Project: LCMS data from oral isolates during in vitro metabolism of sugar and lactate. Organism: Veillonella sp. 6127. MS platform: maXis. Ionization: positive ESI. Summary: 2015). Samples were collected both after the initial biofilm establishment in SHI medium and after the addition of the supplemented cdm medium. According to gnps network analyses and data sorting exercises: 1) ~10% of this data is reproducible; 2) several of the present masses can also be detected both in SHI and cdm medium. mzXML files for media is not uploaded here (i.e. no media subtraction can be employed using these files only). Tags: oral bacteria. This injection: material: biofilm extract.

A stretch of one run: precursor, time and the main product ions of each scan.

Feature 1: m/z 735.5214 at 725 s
184.073:91 / 258.997:10 / 270.993:13 / 286.970:11 / 334.963:11 / 400.908:11 / 406.836:10 / 422.364:11 / 476.757:10 / 516.175:9 / 556.854:11 / 559.285:9 / 574.066:11 / 590.550:9 / 591.552:11 / 623.878:13 / 636.418:11 / 679.435:12 / 717.150:12 / 717.427:10 / 732.566:15 / 735.522:100

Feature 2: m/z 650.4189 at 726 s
133.082:5 / 179.068:4 / 199.119:5 / 256.954:5 / 269.246:5 / 297.239:5 / 298.246:8 / 321.236:4 / 359.208:4 / 365.972:6 / 374.970:5 / 447.918:5 / 478.122:4 / 563.165:5 / 589.252:5 / 609.968:5 / 629.164:4 / 633.179:5 / 637.940:5 / 647.451:6 / 648.460:9 / 650.419:100

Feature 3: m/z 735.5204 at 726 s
135.002:10 / 135.120:9 / 175.041:10 / 184.073:100 / 226.965:11 / 228.057:11 / 249.031:9 / 330.798:9 / 365.144:10 / 399.300:8 / 484.900:10 / 543.815:10 / 590.561:9 / 591.565:9 / 592.586:9 / 601.778:9 / 645.750:9 / 651.457:11 / 691.414:9 / 713.967:8 / 732.410:10 / 735.518:66

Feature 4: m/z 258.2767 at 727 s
133.972:16 / 135.006:31 / 149.131:23 / 157.888:24 / 187.995:16 / 196.971:24 / 197.913:16 / 241.214:13 / 258.279:100

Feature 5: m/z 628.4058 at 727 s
135.002:4 / 144.078:4 / 174.081:4 / 227.124:4 / 259.090:3 / 287.314:3 / 321.186:3 / 335.218:4 / 337.115:4 / 353.269:5 / 378.090:4 / 440.397:4 / 495.834:3 / 499.884:3 / 514.842:3 / 535.797:3 / 588.687:3 / 617.932:4 / 618.478:5 / 622.616:3 / 625.910:3 / 628.407:100

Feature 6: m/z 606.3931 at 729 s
117.085:6 / 137.133:7 / 199.119:8 / 200.951:7 / 218.953:7 / 221.132:8 / 250.173:6 / 252.267:7 / 253.143:7 / 321.204:8 / 330.932:7 / 375.927:8 / 376.328:6 / 449.187:6 / 545.845:6 / 569.013:6 / 576.405:6 / 581.375:6 / 585.808:7 / 599.480:6 / 603.430:5 / 606.394:100

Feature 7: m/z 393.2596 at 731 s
95.088:11 / 108.907:12 / 130.108:12 / 176.965:10 / 184.067:12 / 185.132:13 / 197.049:10 / 223.021:9 / 325.273:8 / 325.944:8 / 326.269:13 / 327.235:8 / 332.276:6 / 333.954:9 / 350.063:12 / 352.237:7 / 391.212:10 / 391.669:9 / 393.259:100

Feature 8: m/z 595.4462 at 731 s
177.106:10 / 227.943:11 / 232.130:12 / 262.922:8 / 272.972:10 / 280.844:9 / 304.231:9 / 306.945:8 / 307.196:9 / 309.173:8 / 309.217:100 / 310.220:11 / 311.231:13 / 312.159:8 / 312.351:8 / 325.215:10 / 327.226:11 / 376.197:7 / 402.887:12 / 456.849:9 / 534.779:9 / 593.308:9

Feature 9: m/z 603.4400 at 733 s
111.118:12 / 136.121:12 / 223.899:9 / 311.284:9 / 363.153:10 / 384.909:9 / 400.323:8 / 403.332:13 / 413.831:14 / 463.909:8 / 475.880:10 / 490.853:8 / 499.742:8 / 503.870:16 / 518.317:11 / 564.366:14 / 571.799:8 / 588.915:11 / 592.335:8 / 601.373:8 / 601.466:10 / 603.444:100

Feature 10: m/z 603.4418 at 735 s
128.950:12 / 135.001:12 / 184.892:12 / 195.942:11 / 202.144:10 / 226.965:9 / 248.065:11 / 261.144:10 / 278.823:9 / 313.211:14 / 331.838:9 / 345.221:9 / 396.918:16 / 398.907:15 / 412.281:17 / 431.340:9 / 497.378:11 / 563.274:10 / 570.334:17 / 582.240:10 / 588.369:9 / 603.445:100

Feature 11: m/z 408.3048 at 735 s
122.062:11 / 124.035:11 / 136.078:14 / 150.089:11 / 164.106:24 / 165.106:12 / 179.123:10 / 184.978:11 / 206.155:20 / 221.175:81 / 231.121:11 / 236.161:35 / 248.160:15 / 250.178:100 / 250.214:11 / 251.178:16 / 266.172:50 / 267.177:17 / 278.211:18 / 350.115:11 / 361.123:13 / 406.295:50

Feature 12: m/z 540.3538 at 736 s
147.096:5 / 148.936:4 / 167.102:4 / 177.114:5 / 220.934:4 / 221.144:5 / 221.179:4 / 222.175:4 / 251.127:4 / 326.077:5 / 336.104:4 / 343.068:5 / 404.907:4 / 408.314:5 / 465.384:4 / 497.337:5 / 520.398:4 / 522.066:4 / 538.107:4 / 538.347:5 / 538.386:8 / 540.352:100

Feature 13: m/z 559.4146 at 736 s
150.126:10 / 173.078:69 / 174.083:10 / 178.015:9 / 270.967:8 / 312.152:11 / 334.289:8 / 358.876:9 / 363.312:7 / 366.098:10 / 406.282:8 / 409.300:7 / 435.230:8 / 441.053:13 / 468.906:8 / 493.722:9 / 515.728:11 / 517.324:9 / 551.387:7 / 557.377:9 / 557.587:8 / 559.416:100

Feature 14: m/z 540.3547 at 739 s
136.010:9 / 139.109:7 / 200.943:9 / 206.116:8 / 250.174:10 / 261.151:8 / 270.983:7 / 281.896:12 / 297.109:9 / 353.284:7 / 397.368:8 / 473.828:14 / 498.172:8 / 498.207:8 / 521.391:7 / 521.548:6 / 523.349:8 / 537.344:10 / 537.761:7 / 538.375:7 / 538.581:10 / 540.354:100

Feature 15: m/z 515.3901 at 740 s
132.963:16 / 151.064:19 / 210.121:15 / 232.133:20 / 251.086:15 / 269.236:12 / 329.214:16 / 370.287:15 / 372.228:15 / 373.407:11 / 377.220:13 / 380.944:19 / 396.121:11 / 444.953:21 / 459.252:15 / 471.297:14 / 473.027:14 / 473.140:11 / 476.322:12 / 496.392:14 / 513.341:20 / 515.390:100

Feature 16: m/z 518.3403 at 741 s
135.002:6 / 177.074:7 / 191.043:8 / 262.942:7 / 270.322:7 / 278.195:6 / 311.182:7 / 315.010:6 / 377.193:6 / 396.113:6 / 419.795:6 / 458.284:7 / 474.872:7 / 477.341:8 / 478.279:7 / 493.289:7 / 511.452:9 / 515.385:35 / 516.026:6 / 516.395:16 / 516.596:7 / 518.343:100

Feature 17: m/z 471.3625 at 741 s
121.105:7 / 135.009:9 / 147.113:7 / 167.012:6 / 217.111:7 / 260.951:6 / 287.136:8 / 294.275:9 / 301.219:5 / 313.211:8 / 318.215:6 / 329.095:6 / 354.235:5 / 367.214:7 / 382.320:8 / 406.318:5 / 407.265:6 / 431.344:7 / 455.357:5 / 469.324:7 / 469.536:9 / 471.363:100

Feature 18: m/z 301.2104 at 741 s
125.132:7 / 140.076:10 / 146.908:8 / 155.177:7 / 167.043:5 / 195.115:6 / 232.849:5 / 239.966:5 / 240.239:5 / 256.125:7 / 257.248:18 / 257.276:6 / 258.123:7 / 258.249:32 / 275.262:7 / 276.261:10 / 283.193:5 / 285.225:7 / 285.294:9 / 299.153:6 / 299.349:8 / 301.211:100

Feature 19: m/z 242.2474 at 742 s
137.131:8 / 160.987:7 / 181.160:16 / 201.188:9 / 203.141:5 / 207.137:7 / 240.196:29 / 240.281:3 / 242.246:100

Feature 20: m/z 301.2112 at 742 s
107.091:6 / 149.131:3 / 163.026:5 / 164.156:6 / 175.154:5 / 184.889:4 / 201.183:5 / 239.236:6 / 240.158:4 / 240.237:13 / 241.241:4 / 244.174:4 / 257.244:6 / 258.251:21 / 258.962:4 / 259.246:6 / 260.254:4 / 260.286:5 / 275.265:5 / 276.256:4 / 299.102:5 / 301.211:100

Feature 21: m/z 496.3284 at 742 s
107.966:5 / 134.997:6 / 138.057:5 / 147.077:5 / 173.082:5 / 242.284:5 / 263.171:4 / 301.226:4 / 329.240:5 / 333.137:4 / 423.268:4 / 454.309:5 / 457.322:5 / 487.230:4 / 493.178:5 / 493.227:5 / 493.328:8 / 494.334:5 / 494.399:4 / 494.459:5 / 494.564:100 / 496.330:94

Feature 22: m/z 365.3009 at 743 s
109.102:7 / 119.081:6 / 184.077:7 / 187.150:5 / 228.948:6 / 251.074:6 / 264.273:6 / 265.283:6 / 272.246:5 / 277.181:5 / 296.190:6 / 301.215:5 / 309.222:10 / 313.200:7 / 325.211:7 / 327.188:6 / 327.231:7 / 349.337:6 / 363.168:7 / 363.247:10 / 363.283:10 / 365.303:100

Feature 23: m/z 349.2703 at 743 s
172.120:12 / 173.119:15 / 184.083:13 / 215.945:9 / 247.119:11 / 268.871:10 / 301.215:9 / 309.217:31 / 309.706:8 / 310.216:15 / 311.245:13 / 312.704:16 / 327.224:8 / 328.229:8 / 329.236:8 / 329.249:7 / 330.244:10 / 331.218:11 / 333.155:8 / 334.275:8 / 347.250:8 / 349.271:100

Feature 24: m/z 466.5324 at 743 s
154.932:6 / 265.961:7 / 266.137:9 / 283.046:6 / 286.303:5 / 302.221:6 / 339.223:5 / 377.290:5 / 382.850:9 / 413.353:9 / 413.968:8 / 418.316:10 / 423.268:6 / 425.260:9 / 426.994:5 / 444.265:6 / 447.236:5 / 448.283:7 / 452.309:5 / 463.826:6 / 464.392:5 / 466.534:100

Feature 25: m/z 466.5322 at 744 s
95.082:10 / 145.112:9 / 212.247:6 / 221.168:6 / 222.956:8 / 231.972:7 / 237.160:6 / 242.294:7 / 261.086:9 / 298.850:6 / 301.260:6 / 317.175:6 / 331.218:8 / 332.226:7 / 385.221:7 / 405.180:8 / 445.335:8 / 447.341:7 / 463.318:7 / 464.174:6 / 464.298:17 / 466.533:100

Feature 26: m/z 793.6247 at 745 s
150.088:5 / 164.104:5 / 178.118:11 / 192.136:5 / 206.151:11 / 220.168:13 / 221.174:67 / 222.180:15 / 236.162:22 / 248.160:5 / 249.168:7 / 250.177:73 / 251.182:11 / 266.172:25 / 267.178:4 / 294.169:4 / 295.181:6 / 334.307:3 / 362.302:14 / 363.308:5 / 408.308:100 / 409.311:20

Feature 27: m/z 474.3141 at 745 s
128.953:9 / 135.006:11 / 173.074:8 / 178.095:10 / 206.145:11 / 219.985:8 / 220.168:10 / 221.171:20 / 222.180:19 / 236.160:18 / 250.177:34 / 251.180:9 / 287.865:7 / 325.678:10 / 364.326:10 / 408.315:21 / 435.321:8 / 437.337:8 / 464.791:11 / 471.318:9 / 472.324:9 / 474.316:100

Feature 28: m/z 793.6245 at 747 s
108.041:10 / 136.072:15 / 150.087:25 / 173.079:10 / 178.122:15 / 184.070:36 / 192.141:15 / 200.951:11 / 206.013:9 / 206.153:19 / 220.165:24 / 221.174:69 / 222.183:19 / 236.164:28 / 250.177:100 / 251.183:18 / 266.169:15 / 285.173:10 / 294.169:12 / 408.309:83 / 409.312:24 / 410.307:13

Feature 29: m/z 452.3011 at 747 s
122.059:7 / 131.974:6 / 193.105:6 / 201.169:5 / 214.967:5 / 257.120:7 / 257.194:8 / 260.958:7 / 297.057:5 / 323.258:7 / 331.200:6 / 383.933:8 / 386.981:6 / 390.332:7 / 393.286:5 / 420.313:7 / 431.212:7 / 434.831:9 / 436.343:8 / 450.010:7 / 450.455:7 / 452.304:100

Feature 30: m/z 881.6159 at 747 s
163.003:9 / 197.186:9 / 221.179:9 / 226.947:11 / 243.938:12 / 286.964:10 / 296.999:13 / 342.899:10 / 487.784:10 / 493.327:36 / 494.342:11 / 494.566:44 / 495.355:11 / 495.566:16 / 558.448:10 / 707.155:10 / 748.543:9 / 810.565:9 / 831.637:12 / 836.672:10 / 879.495:10 / 881.616:100

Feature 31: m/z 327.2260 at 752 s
136.119:4 / 153.129:5 / 157.122:5 / 228.208:7 / 247.235:7 / 265.258:4 / 266.251:10 / 270.234:5 / 284.271:5 / 285.288:5 / 286.307:5 / 286.967:6 / 287.146:4 / 287.305:5 / 304.141:5 / 319.313:5 / 323.874:3 / 324.953:3 / 325.168:6 / 325.209:4 / 327.226:100

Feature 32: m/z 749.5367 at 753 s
184.069:16 / 184.881:5 / 226.954:5 / 256.922:6 / 287.963:5 / 372.227:5 / 403.123:5 / 430.918:5 / 450.364:5 / 467.378:7 / 507.302:5 / 507.481:7 / 552.916:5 / 589.567:5 / 605.543:5 / 710.384:6 / 714.653:5 / 746.219:6 / 746.572:5 / 747.307:5 / 747.597:5 / 749.536:100

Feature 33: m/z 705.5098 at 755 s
134.997:7 / 152.147:5 / 173.077:6 / 174.951:5 / 184.074:12 / 185.073:5 / 216.062:4 / 226.959:5 / 294.275:5 / 325.261:5 / 349.271:5 / 355.176:6 / 393.314:4 / 399.193:9 / 431.063:5 / 561.523:4 / 562.523:5 / 563.505:17 / 563.532:7 / 564.526:10 / 676.819:5 / 705.511:100

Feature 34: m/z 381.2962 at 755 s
105.068:7 / 135.002:7 / 155.011:7 / 184.067:10 / 189.017:7 / 215.022:8 / 226.944:6 / 264.280:8 / 267.219:4 / 281.124:6 / 308.299:4 / 335.958:3 / 339.190:10 / 340.357:5 / 341.209:5 / 349.289:7 / 357.196:4 / 378.985:7 / 381.297:100

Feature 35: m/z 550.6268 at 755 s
107.968:7 / 134.997:8 / 173.077:8 / 202.982:8 / 219.118:10 / 240.905:7 / 252.147:11 / 264.283:10 / 280.897:8 / 298.348:7 / 327.235:10 / 343.160:7 / 343.216:7 / 381.289:6 / 399.113:10 / 467.567:8 / 482.777:7 / 505.220:7 / 510.322:6 / 524.055:9 / 544.089:6 / 550.628:100

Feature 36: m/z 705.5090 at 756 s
136.005:7 / 163.148:7 / 184.073:15 / 186.076:7 / 226.943:6 / 251.187:6 / 282.297:7 / 298.937:7 / 308.290:8 / 314.276:6 / 330.921:6 / 343.116:6 / 354.175:8 / 369.166:8 / 563.523:21 / 564.537:16 / 565.547:8 / 644.012:6 / 702.538:6 / 703.387:7 / 703.586:7 / 705.510:100

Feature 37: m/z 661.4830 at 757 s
135.002:5 / 146.983:5 / 181.085:5 / 186.076:7 / 198.151:6 / 219.056:5 / 250.116:7 / 252.877:6 / 264.263:6 / 301.232:6 / 311.168:7 / 332.904:6 / 341.180:8 / 356.227:7 / 375.174:5 / 381.290:7 / 384.225:6 / 447.888:6 / 487.313:6 / 658.445:5 / 659.451:5 / 661.482:100

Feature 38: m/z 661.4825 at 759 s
150.124:6 / 173.079:5 / 217.114:5 / 246.925:7 / 249.160:5 / 252.270:6 / 264.270:7 / 270.976:9 / 325.272:4 / 353.318:4 / 360.216:5 / 362.914:7 / 373.192:5 / 401.742:5 / 419.208:5 / 458.143:6 / 524.821:5 / 591.462:6 / 591.507:5 / 626.416:5 / 629.593:10 / 661.487:100

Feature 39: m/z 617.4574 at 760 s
150.122:5 / 187.060:5 / 224.987:6 / 271.223:6 / 291.999:6 / 292.925:6 / 306.847:7 / 350.242:6 / 352.948:6 / 369.350:5 / 413.909:6 / 413.980:9 / 455.986:8 / 472.876:5 / 534.830:5 / 539.997:9 / 540.053:5 / 547.362:5 / 558.003:5 / 573.399:5 / 597.913:6 / 617.456:100

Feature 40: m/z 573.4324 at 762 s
150.124:4 / 226.956:6 / 269.220:4 / 288.050:3 / 289.122:3 / 293.214:3 / 295.194:4 / 315.186:4 / 397.949:3 / 414.803:3 / 437.312:3 / 492.962:3 / 507.244:3 / 509.339:4 / 531.361:4 / 533.349:4 / 553.502:3 / 553.681:5 / 554.035:4 / 570.590:4 / 571.466:3 / 573.431:100

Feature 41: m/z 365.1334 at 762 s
131.095:10 / 142.097:17 / 149.022:9 / 157.104:15 / 159.125:14 / 176.971:17 / 184.072:13 / 184.892:13 / 193.157:11 / 226.951:13 / 238.182:14 / 242.845:11 / 256.948:13 / 264.292:10 / 269.227:9 / 296.903:17 / 334.242:12 / 350.179:12 / 362.247:9 / 363.254:9 / 363.285:19 / 365.133:100

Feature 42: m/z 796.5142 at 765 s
134.997:9 / 184.070:9 / 243.944:11 / 265.251:11 / 266.039:19 / 270.976:8 / 385.221:9 / 435.325:9 / 436.252:9 / 437.183:10 / 449.182:8 / 509.245:11 / 511.155:10 / 542.507:10 / 558.904:8 / 615.506:11 / 632.793:14 / 653.486:10 / 661.843:9 / 739.585:8 / 782.543:10 / 796.512:100

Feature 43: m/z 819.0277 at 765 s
150.126:7 / 184.074:100 / 185.075:8 / 212.032:6 / 216.923:8 / 362.921:6 / 379.873:8 / 460.169:6 / 472.893:7 / 487.252:8 / 575.487:8 / 654.865:6 / 655.650:7 / 722.870:8 / 748.798:6 / 761.470:7 / 797.529:8 / 814.684:12 / 815.693:17 / 816.486:6 / 816.622:7 / 816.697:10

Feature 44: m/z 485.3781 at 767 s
161.020:7 / 216.947:9 / 226.950:7 / 259.910:7 / 263.158:8 / 333.188:6 / 380.420:10 / 385.710:4 / 436.356:8 / 444.273:6 / 445.335:5 / 448.301:4 / 467.309:7 / 468.402:6 / 478.261:4 / 481.064:5 / 482.344:7 / 482.569:5 / 483.350:9 / 485.379:100

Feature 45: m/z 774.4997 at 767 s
121.107:9 / 133.087:9 / 184.074:15 / 185.077:10 / 226.952:26 / 244.050:8 / 265.259:12 / 336.922:9 / 416.243:10 / 490.363:9 / 515.312:9 / 525.117:8 / 533.308:8 / 534.487:9 / 563.803:9 / 631.567:10 / 640.955:9 / 770.553:11 / 771.526:10 / 772.665:9 / 772.770:9 / 774.498:100

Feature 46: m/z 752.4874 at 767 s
120.967:6 / 125.130:7 / 135.002:6 / 146.982:6 / 184.072:11 / 190.116:6 / 218.915:6 / 270.981:6 / 302.118:6 / 401.124:6 / 414.904:6 / 425.314:6 / 448.946:6 / 462.328:6 / 522.616:6 / 551.205:7 / 709.505:9 / 710.520:8 / 742.462:7 / 750.477:7 / 750.533:10 / 752.486:100

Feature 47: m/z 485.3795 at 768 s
129.070:10 / 180.999:9 / 197.978:7 / 200.960:9 / 216.923:5 / 291.877:6 / 339.128:5 / 357.151:11 / 375.252:8 / 396.232:5 / 416.694:4 / 440.861:7 / 444.288:7 / 446.340:7 / 465.341:11 / 482.353:6 / 483.337:7 / 483.368:7 / 485.375:100

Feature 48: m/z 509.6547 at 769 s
133.087:12 / 135.009:14 / 139.077:14 / 150.976:11 / 200.951:10 / 238.068:12 / 256.297:13 / 257.305:12 / 278.282:12 / 282.310:14 / 284.300:11 / 303.888:11 / 305.155:10 / 323.845:14 / 379.857:14 / 381.341:14 / 385.276:13 / 420.958:12 / 450.398:11 / 490.261:12 / 492.556:16 / 509.658:100

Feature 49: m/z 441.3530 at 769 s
118.049:7 / 128.950:8 / 137.131:7 / 177.169:10 / 184.073:8 / 197.997:8 / 214.159:8 / 226.962:8 / 285.220:8 / 287.959:7 / 288.020:9 / 288.909:9 / 306.900:7 / 403.827:7 / 420.334:7 / 423.350:6 / 426.345:7 / 438.463:7 / 439.312:11 / 439.433:7 / 439.500:7 / 441.355:100

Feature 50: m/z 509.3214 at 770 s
129.985:19 / 175.030:16 / 225.262:25 / 271.239:21 / 304.224:20 / 306.750:16 / 306.893:16 / 310.312:20 / 313.972:16 / 315.010:18 / 327.224:18 / 353.913:22 / 356.850:17 / 361.157:21 / 381.329:19 / 441.300:19 / 445.306:27 / 451.357:21 / 469.338:17 / 507.270:15 / 507.314:18 / 509.319:100

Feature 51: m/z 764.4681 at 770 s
107.965:11 / 123.112:10 / 184.075:72 / 185.081:11 / 208.000:11 / 322.915:12 / 325.276:10 / 336.925:11 / 626.858:13 / 706.336:11 / 730.479:100 / 730.971:71 / 731.486:88 / 731.554:11 / 731.981:16 / 732.270:11 / 760.476:10 / 760.723:11 / 761.014:11 / 761.597:10 / 762.602:22 / 764.461:16

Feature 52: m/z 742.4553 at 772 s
164.006:11 / 182.031:11 / 184.071:12 / 325.129:11 / 397.953:9 / 424.301:11 / 472.824:9 / 522.643:10 / 603.571:11 / 664.680:10 / 674.480:12 / 682.495:10 / 682.781:9 / 707.887:10 / 708.241:11 / 708.465:100 / 708.967:74 / 709.468:22 / 710.470:9 / 739.959:11 / 740.558:13 / 742.465:19

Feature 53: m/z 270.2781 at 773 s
130.076:15 / 134.999:21 / 145.092:8 / 155.080:8 / 160.977:10 / 169.099:9 / 203.132:7 / 213.158:10 / 231.133:12 / 239.202:10 / 252.272:12 / 270.281:100

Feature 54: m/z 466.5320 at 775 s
156.955:7 / 177.954:6 / 208.021:7 / 226.953:7 / 243.289:7 / 245.957:6 / 264.930:5 / 265.971:6 / 270.980:8 / 284.082:7 / 325.272:5 / 326.296:9 / 379.311:6 / 391.315:8 / 427.155:10 / 432.808:6 / 437.317:7 / 463.334:6 / 464.322:10 / 464.358:8 / 464.508:6 / 466.534:100

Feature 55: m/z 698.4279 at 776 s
184.079:15 / 216.928:7 / 298.261:6 / 376.269:7 / 430.934:7 / 534.492:9 / 556.920:7 / 561.495:7 / 566.911:7 / 619.810:7 / 627.249:6 / 642.924:6 / 664.443:100 / 664.651:7 / 664.946:74 / 665.444:18 / 665.951:27 / 666.455:11 / 694.495:7 / 694.961:6 / 695.459:12 / 696.489:14

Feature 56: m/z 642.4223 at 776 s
158.876:44 / 161.124:53 / 226.954:100 / 264.289:58 / 265.168:56 / 271.225:46 / 282.281:93 / 298.195:52 / 341.205:46 / 458.961:52 / 465.327:48 / 514.824:49 / 516.334:48 / 574.911:48 / 592.620:43 / 603.611:47 / 620.602:44 / 621.591:67 / 622.627:55 / 630.708:48 / 639.530:48 / 640.419:54

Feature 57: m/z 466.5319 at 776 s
109.098:65 / 181.152:55 / 190.111:47 / 261.142:54 / 270.981:42 / 288.136:69 / 314.796:42 / 315.019:57 / 325.271:59 / 345.204:65 / 357.120:67 / 381.269:49 / 382.977:69 / 395.257:47 / 400.911:64 / 422.314:47 / 424.332:51 / 434.212:64 / 437.341:100 / 449.401:51 / 464.336:47 / 464.366:63

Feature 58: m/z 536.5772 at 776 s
120.969:41 / 128.955:49 / 136.007:54 / 158.966:38 / 245.908:40 / 281.299:97 / 282.291:49 / 283.287:47 / 284.298:94 / 285.300:100 / 300.316:48 / 327.345:40 / 336.931:66 / 453.888:39 / 475.406:54 / 493.854:46 / 494.377:39 / 496.370:46 / 497.981:44 / 513.561:47 / 518.797:64 / 534.561:43

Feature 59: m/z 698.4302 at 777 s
135.006:14 / 163.085:14 / 164.014:12 / 184.080:31 / 226.960:13 / 291.879:12 / 339.302:16 / 364.296:16 / 381.310:13 / 402.322:12 / 561.515:12 / 651.489:16 / 664.256:15 / 664.457:100 / 664.959:33 / 665.459:24 / 665.969:19 / 666.458:13 / 675.439:14 / 695.487:21 / 695.649:14 / 696.679:16

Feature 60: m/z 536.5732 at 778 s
167.107:54 / 261.162:54 / 281.297:55 / 282.286:100 / 284.309:86 / 285.297:45 / 299.938:45 / 301.951:45 / 316.375:63 / 330.823:61 / 341.375:52 / 352.328:43 / 360.961:45 / 380.270:53 / 420.845:65 / 431.019:43 / 470.005:53 / 475.327:51 / 477.346:59 / 493.345:67 / 496.347:49 / 497.385:46

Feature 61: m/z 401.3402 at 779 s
125.005:11 / 128.979:9 / 145.104:10 / 160.125:10 / 161.131:11 / 170.009:9 / 175.154:12 / 184.078:9 / 210.979:11 / 215.180:11 / 231.110:9 / 237.998:10 / 280.145:12 / 286.149:9 / 363.132:9 / 371.257:12 / 371.385:13 / 378.004:11 / 381.265:11 / 391.270:11 / 399.284:13 / 401.346:100

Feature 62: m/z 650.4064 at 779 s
97.107:13 / 135.006:13 / 174.954:22 / 234.188:17 / 245.243:14 / 252.277:13 / 264.274:26 / 379.931:15 / 387.876:15 / 444.864:13 / 487.804:15 / 498.895:13 / 509.478:13 / 620.220:14 / 620.417:100 / 620.919:38 / 621.408:13 / 622.433:16 / 630.624:22 / 632.645:23 / 634.692:15 / 647.557:15

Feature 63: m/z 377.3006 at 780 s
175.958:8 / 176.069:8 / 183.959:10 / 184.067:4 / 184.891:12 / 185.078:11 / 197.130:10 / 226.944:8 / 242.938:10 / 264.266:7 / 286.279:9 / 292.305:5 / 306.028:10 / 311.118:5 / 312.320:9 / 317.279:27 / 330.244:7 / 375.190:9 / 375.251:7 / 377.302:100
